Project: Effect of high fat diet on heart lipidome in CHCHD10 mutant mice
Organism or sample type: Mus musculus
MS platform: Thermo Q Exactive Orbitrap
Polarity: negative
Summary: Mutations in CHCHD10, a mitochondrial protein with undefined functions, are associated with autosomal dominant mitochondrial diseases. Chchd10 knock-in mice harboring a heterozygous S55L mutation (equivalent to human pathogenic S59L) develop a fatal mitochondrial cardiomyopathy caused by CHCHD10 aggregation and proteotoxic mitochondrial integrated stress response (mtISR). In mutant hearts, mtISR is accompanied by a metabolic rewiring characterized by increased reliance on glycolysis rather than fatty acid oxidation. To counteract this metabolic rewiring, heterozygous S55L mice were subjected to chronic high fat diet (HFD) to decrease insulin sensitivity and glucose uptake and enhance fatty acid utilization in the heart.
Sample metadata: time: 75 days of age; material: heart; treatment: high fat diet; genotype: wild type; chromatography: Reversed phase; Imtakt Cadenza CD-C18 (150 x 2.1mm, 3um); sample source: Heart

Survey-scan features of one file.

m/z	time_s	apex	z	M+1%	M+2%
249.9785	532	1.1e5	-	-	-
235.9264	532	9.1e4	-	-	-
825.1095	537	3.4e5	1	48	33
971.5078	537	2.2e5	1	48	17
797.1146	537	9.8e4	1	44	63
604.3651	539	6.7e5	1	32	8
842.0995	539	2.5e5	1	45	26
577.3459	539	2.3e5	-	-	-
587.3748	539	1.4e5	1	36	7
541.3690	539	9.4e4	1	36	-
579.3420	539	7.2e4	1	44	-
325.2754	542	2.7e5	1	25	1
329.2492	547	3.1e5	1	25	-
675.3826	550	1.2e5	1	37	10
596.3945	551	1.7e5	1	34	8
649.3670	552	2.6e5	1	39	9
945.4891	554	2.5e5	1	57	-
1013.4768	556	6.2e4	1	54	-
630.3801	557	3.8e5	1	31	8
603.3611	557	1.1e5	-	-	-
613.3894	557	8.3e4	1	45	-
567.3837	557	5.9e4	1	27	-
601.2798	559	3.0e5	1	33	4
953.5988	559	1.4e5	1	57	25
585.2642	559	1.2e5	1	23	-
595.2627	559	1.1e5	1	41	-
618.2716	559	8.2e4	1	38	-
305.2487	559	8.0e4	-	-	-
566.2565	559	7.7e4	1	43	-
617.2534	559	7.2e4	-	-	-
663.2505	559	6.9e4	1	41	-
652.2385	559	6.2e4	-	-	-
653.2509	559	5.4e4	-	-	-
523.2631	560	1.3e5	1	27	35
669.2674	560	1.2e5	1	30	-
563.2825	560	1.2e5	1	26	-
549.2663	560	1.1e5	-	-	-
931.6168	560	5.2e4	1	76	-
897.4915	567	8.0e4	1	36	-
945.4890	571	7.1e5	1	49	19
